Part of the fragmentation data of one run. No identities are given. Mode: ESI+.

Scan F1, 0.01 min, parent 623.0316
290.929 / 7
331.953 / 8
349.965 / 10
351.959 / 9
352.952 / 8
353.951 / 8
393.972 / 20
413.973 / 17
414.979 / 7
415.972 / 21
416.966 / 8
455.985 / 17
475.994 / 22
477.992 / 25
540.005 / 81
541.004 / 11
558.017 / 27
623.030 / 100

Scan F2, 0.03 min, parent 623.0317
127.987 / 10
287.945 / 10
329.958 / 11
331.953 / 15
347.965 / 10
351.961 / 21
373.960 / 15
393.975 / 23
413.974 / 19
415.971 / 23
455.985 / 26
456.982 / 11
475.994 / 32
477.989 / 52
540.005 / 95
541.008 / 25
558.017 / 38
623.030 / 100

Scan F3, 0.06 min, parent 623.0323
248.979 / 9
269.939 / 11
287.948 / 8
290.925 / 9
309.955 / 10
331.962 / 11
351.957 / 13
393.974 / 21
413.975 / 21
415.977 / 11
455.988 / 13
457.985 / 8
475.994 / 12
477.989 / 24
540.004 / 100
541.015 / 9
558.016 / 36
623.033 / 86

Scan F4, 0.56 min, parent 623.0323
245.934 / 13
275.933 / 8
290.926 / 11
330.956 / 8
331.952 / 22
351.960 / 8
353.954 / 14
393.973 / 16
413.978 / 11
415.971 / 18
455.984 / 17
457.985 / 8
475.990 / 20
477.987 / 40
540.006 / 100
541.008 / 21
558.016 / 24
623.031 / 77

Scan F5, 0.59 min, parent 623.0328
289.941 / 8
291.937 / 8
331.949 / 12
351.958 / 8
353.957 / 8
373.971 / 11
393.968 / 12
411.989 / 9
413.977 / 17
415.971 / 10
455.987 / 16
475.996 / 23
477.990 / 33
494.003 / 7
540.006 / 100
541.003 / 18
558.011 / 29
623.030 / 98

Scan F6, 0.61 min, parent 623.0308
125.988 / 7
290.930 / 9
311.952 / 6
329.946 / 7
393.970 / 18
396.972 / 7
413.975 / 11
415.973 / 11
455.987 / 21
457.976 / 9
475.991 / 19
477.987 / 28
478.979 / 9
540.004 / 74
541.001 / 24
558.014 / 32
559.019 / 11
623.030 / 100

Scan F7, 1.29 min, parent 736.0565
115.038 / 25
150.940 / 6
337.974 / 10
397.479 / 5
528.088 / 5
534.801 / 6
551.638 / 9
554.939 / 6
589.678 / 10
606.259 / 8
622.034 / 8
644.009 / 100
645.027 / 15
645.088 / 5
646.017 / 7
685.038 / 7

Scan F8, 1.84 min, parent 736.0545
92.072 / 9
115.042 / 14
130.997 / 11
215.080 / 13
320.041 / 7
358.862 / 10
410.806 / 7
519.770 / 8
552.777 / 7
574.719 / 9
588.882 / 7
622.028 / 12
644.011 / 100
644.111 / 8
645.002 / 16
646.002 / 11
659.925 / 10
683.821 / 8

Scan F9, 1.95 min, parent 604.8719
80.946 / 82
115.032 / 94
146.812 / 70
200.911 / 70
207.084 / 65
292.986 / 100
316.831 / 80
370.791 / 86
385.843 / 77
406.767 / 68
425.767 / 65
426.846 / 74
451.814 / 68
461.388 / 71
477.975 / 65
479.187 / 64
520.895 / 73
522.911 / 67

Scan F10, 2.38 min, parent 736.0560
115.036 / 44
132.987 / 12
366.345 / 10
382.838 / 12
392.860 / 10
461.802 / 11
484.900 / 11
502.901 / 11
510.724 / 12
516.291 / 10
534.852 / 11
539.150 / 11
564.783 / 13
580.519 / 11
602.023 / 20
622.031 / 17
644.007 / 100
645.013 / 14

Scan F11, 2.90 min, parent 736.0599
115.035 / 7
136.055 / 9
314.994 / 9
369.029 / 8
384.185 / 8
490.880 / 8
508.418 / 8
511.839 / 8
514.879 / 8
530.856 / 11
532.767 / 8
537.882 / 9
545.757 / 9
622.011 / 10
644.008 / 100
644.074 / 12
644.462 / 8
645.019 / 18

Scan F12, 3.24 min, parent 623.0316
247.932 / 10
247.993 / 10
301.073 / 14
331.953 / 14
353.963 / 11
393.972 / 23
394.971 / 12
395.968 / 14
413.974 / 15
415.970 / 29
455.986 / 29
475.997 / 21
477.993 / 26
478.061 / 11
540.005 / 65
558.017 / 30
559.023 / 11
623.032 / 100

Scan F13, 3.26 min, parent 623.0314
125.989 / 21
247.931 / 12
269.934 / 25
287.946 / 11
331.950 / 18
353.956 / 11
372.946 / 11
393.973 / 12
413.978 / 10
415.971 / 13
455.988 / 22
457.986 / 15
475.995 / 17
477.988 / 25
540.006 / 100
557.931 / 12
558.020 / 33
623.032 / 99

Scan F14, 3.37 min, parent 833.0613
293.014 / 100
294.015 / 14
295.011 / 13
311.021 / 4
563.034 / 3

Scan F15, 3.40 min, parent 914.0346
156.016 / 6
289.146 / 7
293.015 / 100
294.019 / 18
295.007 / 11
314.998 / 9
315.993 / 7
316.987 / 7
507.069 / 6
559.706 / 6
618.990 / 7
644.006 / 10
662.900 / 7
693.922 / 6
712.954 / 6
716.765 / 6
758.757 / 6
759.907 / 6

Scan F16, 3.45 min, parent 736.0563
115.036 / 16
116.039 / 11
204.060 / 11
387.086 / 9
412.844 / 9
427.056 / 12
480.750 / 12
547.514 / 14
553.488 / 10
553.713 / 9
570.671 / 11
609.798 / 12
622.028 / 11
638.752 / 14
644.011 / 100
645.005 / 11
645.021 / 13
646.010 / 16

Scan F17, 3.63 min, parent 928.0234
307.003 / 59
308.998 / 24
309.032 / 14
361.197 / 16
576.947 / 18
606.979 / 71
608.975 / 15
610.981 / 19
624.989 / 100
625.116 / 16
625.986 / 62
626.991 / 72
627.046 / 19
627.996 / 24
644.007 / 22
644.941 / 16
714.932 / 21
924.008 / 32

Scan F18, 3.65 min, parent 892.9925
156.012 / 18
285.022 / 37
287.020 / 21
306.058 / 15
307.003 / 100
308.996 / 16
328.985 / 38
376.992 / 17
606.982 / 26
607.985 / 19
608.984 / 23
624.993 / 41
626.006 / 18
626.984 / 43
628.975 / 16
630.955 / 20
646.972 / 23
648.961 / 25

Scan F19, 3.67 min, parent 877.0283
167.065 / 5
285.041 / 7
307.003 / 100
308.006 / 18
309.000 / 28
309.041 / 5
309.998 / 6
310.232 / 5
325.014 / 5
326.173 / 6
327.017 / 6
328.990 / 6
329.986 / 6
452.951 / 5
452.989 / 7
497.970 / 7
628.998 / 7
661.376 / 6

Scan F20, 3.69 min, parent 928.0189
190.098 / 6
306.740 / 5
307.002 / 100
308.004 / 14
308.999 / 43
310.000 / 9
327.014 / 5
327.075 / 5
330.980 / 8
386.937 / 5
498.831 / 5
624.980 / 6
626.983 / 7
627.993 / 6
644.009 / 14
646.934 / 5
725.429 / 6
734.964 / 6

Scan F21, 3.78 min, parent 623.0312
204.972 / 9
289.940 / 13
290.932 / 9
292.917 / 12
331.954 / 18
351.965 / 10
393.975 / 16
413.972 / 9
455.990 / 25
457.985 / 10
475.992 / 31
477.986 / 25
478.986 / 10
540.005 / 82
541.007 / 18
558.011 / 39
559.016 / 12
623.032 / 100

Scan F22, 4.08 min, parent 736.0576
115.034 / 19
115.054 / 13
295.089 / 10
309.109 / 10
316.863 / 13
351.985 / 10
356.914 / 11
357.880 / 17
384.933 / 11
446.724 / 14
506.733 / 12
530.407 / 14
534.779 / 11
584.313 / 13
644.012 / 100
645.001 / 17
648.440 / 10
686.022 / 12

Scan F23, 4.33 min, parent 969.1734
210.807 / 7
311.082 / 15
328.024 / 7
333.063 / 30
334.071 / 14
352.937 / 9
355.045 / 16
367.038 / 7
367.289 / 7
385.045 / 8
654.970 / 7
659.102 / 100
660.105 / 36
660.680 / 9
661.102 / 10
662.093 / 8
681.069 / 9
717.063 / 7

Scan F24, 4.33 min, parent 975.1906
333.062 / 17
334.063 / 3
355.045 / 100
356.047 / 22
357.042 / 8
661.094 / 4
662.095 / 5
665.115 / 4

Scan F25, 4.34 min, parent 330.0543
108.049 / 68
149.061 / 69
155.083 / 51
156.011 / 100
156.075 / 56
175.022 / 50
177.969 / 46
182.087 / 71
203.022 / 39
214.081 / 51
219.964 / 77
245.107 / 43
247.108 / 58
267.157 / 38
270.034 / 41
276.203 / 50
311.084 / 61
324.072 / 41

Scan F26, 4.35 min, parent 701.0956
108.047 / 3
333.062 / 47
334.065 / 5
335.061 / 4
355.044 / 100
356.047 / 13
385.044 / 4
659.091 / 4
682.088 / 3

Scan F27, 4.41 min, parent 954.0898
171.064 / 13
286.156 / 14
293.017 / 12
311.083 / 28
333.064 / 100
334.061 / 11
335.072 / 13
410.186 / 11
473.032 / 12
483.059 / 11
558.062 / 11
575.625 / 14
644.013 / 19
672.955 / 11
712.860 / 11
732.643 / 11
754.122 / 12
819.058 / 12

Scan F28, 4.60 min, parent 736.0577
115.033 / 12
246.880 / 10
257.228 / 15
264.943 / 16
290.772 / 12
377.015 / 15
382.974 / 10
387.035 / 11
454.921 / 10
474.759 / 11
499.115 / 13
502.910 / 10
504.793 / 10
585.920 / 9
644.008 / 100
645.011 / 19
646.017 / 10
648.992 / 12

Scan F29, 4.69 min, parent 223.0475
90.897 / 12
91.053 / 14
97.012 / 7
105.031 / 13
107.051 / 11
124.121 / 12
128.047 / 12
135.042 / 8
144.048 / 11
149.022 / 11
150.038 / 17
153.045 / 13
159.004 / 10
179.061 / 100
180.060 / 13
185.077 / 10
192.090 / 6
207.058 / 20

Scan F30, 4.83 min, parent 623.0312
146.004 / 11
204.979 / 11
290.922 / 9
331.954 / 14
393.973 / 24
413.976 / 10
415.967 / 15
455.984 / 13
457.980 / 9
475.995 / 18
477.988 / 31
520.014 / 10
540.006 / 75
541.002 / 10
541.012 / 15
558.016 / 45
602.019 / 9
623.029 / 100

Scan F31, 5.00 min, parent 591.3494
117.071 / 4
155.089 / 3
191.082 / 6
233.132 / 16
234.137 / 4
278.191 / 100
279.193 / 28
280.199 / 3

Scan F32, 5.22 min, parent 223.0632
112.991 / 16
118.998 / 19
133.012 / 31
137.008 / 16
149.020 / 15
151.023 / 20
152.049 / 39
178.963 / 19
179.060 / 24
189.019 / 29
191.002 / 90
192.998 / 25
196.974 / 30
207.034 / 44
208.032 / 28
209.012 / 100
210.010 / 43
214.986 / 22

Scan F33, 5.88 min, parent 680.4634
172.011 / 18
196.886 / 17
200.157 / 20
239.140 / 17
249.150 / 16
287.915 / 27
324.227 / 21
336.121 / 52
337.119 / 25
371.278 / 26
405.898 / 17
434.739 / 18
494.216 / 30
537.025 / 18
554.031 / 20
622.030 / 32
676.678 / 19
680.473 / 100

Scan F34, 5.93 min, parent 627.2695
137.877 / 5
198.022 / 5
267.160 / 5
268.096 / 100
269.100 / 21
270.101 / 12
286.131 / 5
312.086 / 5
312.118 / 6
313.133 / 73
313.253 / 6
314.138 / 33
314.193 / 5
315.146 / 8
336.120 / 8
408.091 / 5
424.079 / 5
624.039 / 6

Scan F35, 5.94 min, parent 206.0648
84.998 / 11
92.057 / 10
93.864 / 12
98.899 / 16
101.963 / 11
107.059 / 14
117.056 / 17
128.065 / 13
141.041 / 13
142.953 / 12
149.058 / 15
168.081 / 14
173.935 / 11
184.112 / 100
185.039 / 12
185.112 / 22
196.114 / 12
203.056 / 12

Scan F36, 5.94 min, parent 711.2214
201.989 / 3
260.897 / 4
276.930 / 3
315.159 / 4
333.113 / 5
334.111 / 3
336.121 / 25
337.123 / 7
346.113 / 4
367.369 / 4
397.843 / 3
398.090 / 100
399.092 / 23
416.101 / 79
417.100 / 23
420.092 / 5
439.159 / 3
711.219 / 9

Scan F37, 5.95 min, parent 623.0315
125.989 / 19
269.940 / 14
311.002 / 13
313.129 / 16
336.120 / 24
393.970 / 12
413.971 / 18
415.970 / 13
455.991 / 27
456.983 / 15
475.996 / 12
477.988 / 44
494.004 / 13
495.992 / 15
540.006 / 100
558.013 / 24
621.413 / 14
623.034 / 98

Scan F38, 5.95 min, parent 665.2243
151.006 / 6
284.155 / 8
292.003 / 6
293.206 / 7
333.120 / 9
336.116 / 29
337.117 / 12
352.093 / 100
353.103 / 23
353.164 / 7
354.083 / 12
355.274 / 8
446.020 / 8
469.109 / 7
476.665 / 7
573.218 / 6
575.037 / 6
609.326 / 6

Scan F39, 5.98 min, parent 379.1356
225.924 / 9
258.083 / 8
268.098 / 25
279.002 / 8
280.212 / 8
305.080 / 8
316.079 / 8
328.105 / 13
329.109 / 9
333.110 / 14
336.121 / 100
337.124 / 24
338.126 / 14
342.046 / 12
342.118 / 23
349.848 / 9
354.121 / 8
360.075 / 8

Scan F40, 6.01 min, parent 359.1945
145.050 / 8
163.030 / 8
163.109 / 8
183.203 / 9
184.110 / 16
188.959 / 9
190.951 / 10
211.767 / 10
212.108 / 12
213.120 / 10
240.074 / 11
241.055 / 13
265.247 / 9
268.098 / 100
268.143 / 11
269.101 / 17
281.078 / 9
316.083 / 18

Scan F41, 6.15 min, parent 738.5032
84.080 / 27
117.086 / 23
120.970 / 26
143.036 / 22
170.116 / 24
175.133 / 22
184.071 / 23
185.075 / 21
312.947 / 24
415.238 / 22
419.099 / 24
469.303 / 22
543.382 / 29
600.507 / 23
644.010 / 100
666.893 / 23
677.402 / 26
738.502 / 89

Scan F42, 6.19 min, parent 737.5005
83.083 / 15
115.035 / 12
115.075 / 13
117.093 / 12
118.093 / 12
151.014 / 11
164.009 / 14
176.139 / 11
184.073 / 23
227.124 / 14
285.000 / 11
360.155 / 11
578.538 / 12
591.166 / 12
644.010 / 55
644.099 / 15
646.002 / 11
737.500 / 100

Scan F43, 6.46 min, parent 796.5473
85.018 / 15
115.039 / 26
177.141 / 18
233.177 / 24
336.934 / 17
472.310 / 17
480.951 / 22
503.838 / 26
552.698 / 19
574.924 / 16
586.054 / 21
608.571 / 24
609.837 / 21
637.030 / 16
670.152 / 16
678.970 / 18
756.973 / 20
796.553 / 100

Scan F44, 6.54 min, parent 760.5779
56.894 / 11
82.035 / 13
85.979 / 16
86.094 / 12
131.000 / 19
176.036 / 29
184.072 / 100
185.077 / 19
192.029 / 14
228.171 / 13
325.103 / 13
367.003 / 9
409.119 / 10
534.663 / 9
596.091 / 10
622.037 / 15
653.272 / 10
722.027 / 9

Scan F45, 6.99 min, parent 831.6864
104.103 / 10
149.126 / 8
184.073 / 100
185.073 / 17
249.156 / 10
404.276 / 12
575.505 / 8
628.628 / 12
630.563 / 9
633.597 / 13
647.164 / 8
651.586 / 9
689.641 / 16
690.647 / 8
774.619 / 11
789.953 / 8
796.520 / 9
829.083 / 9

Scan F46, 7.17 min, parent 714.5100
147.005 / 6
158.906 / 8
190.948 / 8
254.141 / 7
263.111 / 8
313.272 / 6
414.278 / 7
513.377 / 6
575.507 / 9
575.551 / 9
576.500 / 8
577.518 / 100
577.624 / 6
578.530 / 14
580.748 / 6
624.563 / 6
681.017 / 6
714.513 / 11

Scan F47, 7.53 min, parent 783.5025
120.959 / 12
146.982 / 13
165.118 / 12
184.073 / 100
184.099 / 17
195.005 / 14
225.889 / 13
283.275 / 11
303.736 / 11
367.453 / 12
554.878 / 11
686.611 / 13
689.654 / 11
697.461 / 11
713.438 / 12
765.012 / 12
780.573 / 13
780.651 / 15

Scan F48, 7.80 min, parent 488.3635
125.924 / 63
132.957 / 65
139.114 / 74
142.946 / 74
164.011 / 66
177.122 / 66
184.083 / 72
230.184 / 100
244.994 / 68
312.216 / 54
349.138 / 42
361.703 / 65
363.853 / 69
396.948 / 46
443.331 / 37
467.273 / 49
488.362 / 100

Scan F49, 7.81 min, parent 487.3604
121.101 / 10
163.149 / 11
184.078 / 10
196.072 / 8
223.092 / 10
224.233 / 12
236.919 / 11
313.186 / 9
315.223 / 14
322.289 / 9
339.232 / 11
366.022 / 11
367.190 / 9
415.225 / 9
449.278 / 8
484.278 / 9
485.324 / 10
487.362 / 100

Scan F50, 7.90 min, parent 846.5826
67.882 / 14
87.042 / 27
166.986 / 11
184.074 / 100
203.124 / 23
274.969 / 12
306.960 / 13
399.174 / 12
453.315 / 11
520.682 / 12
525.128 / 15
591.534 / 12
661.609 / 18
662.617 / 15
701.031 / 12
726.552 / 16
762.969 / 12
808.001 / 14

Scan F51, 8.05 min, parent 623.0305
246.923 / 14
262.277 / 13
269.944 / 16
291.942 / 14
353.953 / 17
393.972 / 28
395.965 / 12
413.973 / 12
415.969 / 14
455.993 / 18
457.980 / 14
475.995 / 19
477.989 / 61
540.007 / 75
541.007 / 31
558.014 / 27
602.006 / 13
623.031 / 100

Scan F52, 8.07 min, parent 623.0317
125.993 / 16
264.266 / 11
268.924 / 12
270.982 / 13
274.933 / 15
288.944 / 12
331.954 / 21
351.968 / 14
393.965 / 11
415.970 / 25
455.987 / 22
475.996 / 11
477.989 / 31
478.996 / 11
540.004 / 80
558.021 / 46
602.019 / 11
623.031 / 100

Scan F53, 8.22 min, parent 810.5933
103.852 / 8
117.088 / 6
120.966 / 9
146.981 / 12
163.170 / 7
184.074 / 100
185.076 / 6
496.316 / 6
545.144 / 6
551.517 / 6
577.501 / 9
578.519 / 6
624.504 / 6
627.523 / 7
749.518 / 7
769.610 / 6
771.089 / 6
810.589 / 15

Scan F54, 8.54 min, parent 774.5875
95.083 / 13
117.093 / 12
118.095 / 14
157.953 / 15
184.075 / 100
185.084 / 22
233.013 / 13
264.264 / 29
297.220 / 11
341.304 / 11
577.572 / 12
578.564 / 12
587.518 / 11
591.553 / 12
631.553 / 20
633.557 / 11
635.535 / 23
774.583 / 19

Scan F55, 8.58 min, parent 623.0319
125.991 / 9
194.968 / 8
245.937 / 8
246.786 / 8
264.267 / 23
311.940 / 10
351.963 / 12
393.970 / 17
413.970 / 13
455.991 / 8
458.970 / 8
475.991 / 17
477.992 / 44
540.008 / 48
541.005 / 9
558.013 / 12
601.886 / 9
623.031 / 100

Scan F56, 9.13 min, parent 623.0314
83.998 / 10
264.268 / 37
282.277 / 15
290.936 / 11
292.926 / 10
311.953 / 11
351.957 / 14
373.966 / 9
393.964 / 12
413.980 / 14
415.969 / 19
455.988 / 32
475.991 / 21
477.994 / 18
478.991 / 10
540.008 / 53
558.023 / 26
623.028 / 100

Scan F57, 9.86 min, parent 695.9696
87.044 / 37
99.078 / 19
117.090 / 23
157.100 / 12
177.019 / 14
186.126 / 13
200.122 / 35
203.127 / 27
229.144 / 13
258.164 / 20
261.169 / 25
309.325 / 12
319.203 / 14
341.186 / 13
475.404 / 17
551.500 / 100
552.504 / 59
553.502 / 37

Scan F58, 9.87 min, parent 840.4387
146.980 / 21
184.074 / 100
246.920 / 19
256.944 / 19
264.280 / 18
292.305 / 22
401.217 / 24
477.135 / 19
540.182 / 24
563.531 / 21
566.560 / 18
577.515 / 22
779.546 / 19
779.594 / 22
782.571 / 27
822.441 / 19
836.654 / 42
837.665 / 27

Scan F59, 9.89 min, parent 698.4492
87.047 / 12
116.082 / 13
117.093 / 11
145.092 / 12
177.119 / 12
184.074 / 100
185.087 / 10
200.125 / 23
233.174 / 14
261.172 / 12
287.186 / 10
417.235 / 10
434.076 / 10
473.421 / 12
523.488 / 12
589.355 / 19
694.627 / 12
698.448 / 30

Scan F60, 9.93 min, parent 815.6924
133.088 / 4
146.976 / 7
158.053 / 4
180.143 / 4
184.073 / 100
185.076 / 4
264.268 / 18
393.132 / 4
527.148 / 4
575.558 / 4
577.515 / 6
616.604 / 20
617.598 / 10
618.622 / 4
634.624 / 7
676.640 / 4
715.654 / 4
815.696 / 4

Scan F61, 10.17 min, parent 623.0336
125.995 / 15
264.268 / 47
265.274 / 10
331.954 / 11
351.961 / 9
393.974 / 10
413.982 / 9
415.971 / 11
455.984 / 21
475.991 / 29
477.985 / 24
540.008 / 85
541.007 / 11
558.014 / 30
604.585 / 8
619.448 / 9
621.422 / 10
623.035 / 100

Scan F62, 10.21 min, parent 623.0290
264.268 / 67
265.272 / 20
272.939 / 14
274.936 / 19
282.278 / 21
351.960 / 14
352.940 / 12
354.950 / 15
393.974 / 21
416.016 / 12
455.987 / 16
475.995 / 17
477.987 / 45
540.008 / 69
540.937 / 12
541.006 / 25
558.014 / 17
623.033 / 100

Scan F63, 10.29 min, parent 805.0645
117.091 / 23
133.083 / 14
137.115 / 15
146.983 / 14
175.132 / 26
184.075 / 100
186.121 / 39
244.160 / 20
274.188 / 16
282.035 / 14
283.995 / 17
302.206 / 18
389.248 / 15
429.276 / 20
529.248 / 16
545.390 / 14
661.610 / 16
769.493 / 16

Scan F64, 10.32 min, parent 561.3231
140.138 / 9
209.079 / 8
229.093 / 9
273.931 / 9
280.225 / 8
281.289 / 12
282.277 / 100
299.303 / 22
309.324 / 16
310.309 / 42
327.337 / 8
354.230 / 8
415.237 / 8
457.274 / 8
558.517 / 11
559.384 / 29
559.517 / 42
561.328 / 33

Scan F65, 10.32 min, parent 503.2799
80.946 / 11
123.116 / 11
140.075 / 12
170.126 / 14
215.165 / 12
279.819 / 11
291.192 / 11
307.151 / 12
375.984 / 10
390.746 / 12
397.265 / 11
399.228 / 12
443.348 / 17
457.259 / 13
458.281 / 11
500.527 / 13
501.365 / 13
503.280 / 100

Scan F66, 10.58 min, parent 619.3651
87.046 / 23
125.991 / 17
168.019 / 17
252.264 / 20
282.285 / 17
309.979 / 18
331.951 / 28
354.937 / 18
393.977 / 28
415.970 / 42
455.992 / 25
475.991 / 24
477.986 / 32
539.819 / 18
540.004 / 100
558.018 / 25
617.111 / 17
619.367 / 55

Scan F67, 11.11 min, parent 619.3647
115.071 / 21
117.094 / 19
121.073 / 21
264.271 / 33
265.275 / 27
268.295 / 23
331.960 / 30
393.973 / 28
397.236 / 20
475.992 / 21
477.978 / 26
478.010 / 25
539.997 / 100
541.008 / 22
558.011 / 31
573.375 / 34
616.580 / 47
619.361 / 42

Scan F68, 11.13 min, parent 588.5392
107.964 / 11
129.057 / 11
190.188 / 10
226.954 / 13
228.081 / 10
264.261 / 10
335.214 / 10
341.360 / 11
435.191 / 13
457.264 / 10
459.652 / 9
494.008 / 10
503.472 / 11
544.972 / 9
545.353 / 11
585.413 / 9
585.617 / 10
588.541 / 100

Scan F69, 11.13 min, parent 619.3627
99.973 / 16
139.147 / 15
237.072 / 14
239.161 / 15
254.833 / 18
264.274 / 15
265.273 / 21
287.955 / 14
380.299 / 17
396.988 / 14
457.979 / 19
475.992 / 25
477.982 / 18
540.009 / 52
558.013 / 15
594.065 / 17
616.577 / 21
619.371 / 100

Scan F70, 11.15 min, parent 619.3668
95.085 / 35
250.979 / 35
263.257 / 34
269.897 / 35
282.313 / 39
338.331 / 34
373.899 / 41
393.978 / 56
411.980 / 40
455.992 / 33
475.990 / 47
477.992 / 45
494.001 / 53
540.009 / 100
574.380 / 38
610.550 / 34
617.453 / 42
619.364 / 96

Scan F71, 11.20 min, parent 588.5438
87.045 / 27
127.073 / 25
133.088 / 24
203.087 / 17
264.261 / 22
265.156 / 18
281.171 / 25
369.163 / 16
387.230 / 16
425.025 / 16
521.023 / 19
529.441 / 20
533.525 / 17
544.578 / 18
574.533 / 19
585.689 / 17
586.580 / 20
588.549 / 100

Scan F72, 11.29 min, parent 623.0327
110.060 / 33
121.099 / 37
216.128 / 33
263.837 / 36
264.269 / 100
284.303 / 43
312.947 / 38
324.294 / 33
340.359 / 33
393.970 / 47
415.973 / 49
456.074 / 36
457.970 / 37
540.013 / 71
603.047 / 36
619.378 / 57
620.369 / 36
623.036 / 74

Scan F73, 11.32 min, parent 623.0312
182.992 / 18
247.925 / 18
252.267 / 16
264.267 / 30
282.274 / 28
288.932 / 16
330.954 / 17
475.999 / 29
477.984 / 39
529.504 / 18
540.005 / 54
540.999 / 21
558.019 / 49
601.485 / 20
619.367 / 21
620.377 / 31
621.496 / 16
623.031 / 100

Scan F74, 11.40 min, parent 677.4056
93.071 / 14
96.926 / 21
134.098 / 14
173.019 / 16
196.061 / 17
229.145 / 13
282.279 / 15
359.189 / 15
361.057 / 14
362.179 / 20
398.185 / 14
439.190 / 16
451.003 / 14
551.318 / 13
628.280 / 14
674.628 / 14
675.667 / 32
677.406 / 100

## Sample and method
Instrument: maXis
Study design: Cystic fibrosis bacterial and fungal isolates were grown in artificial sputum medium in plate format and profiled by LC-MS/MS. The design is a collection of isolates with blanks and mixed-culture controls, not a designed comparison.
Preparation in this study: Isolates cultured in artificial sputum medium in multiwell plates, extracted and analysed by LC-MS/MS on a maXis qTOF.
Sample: run type: pooled QC
Project: CF Strains ASM Media
MassIVE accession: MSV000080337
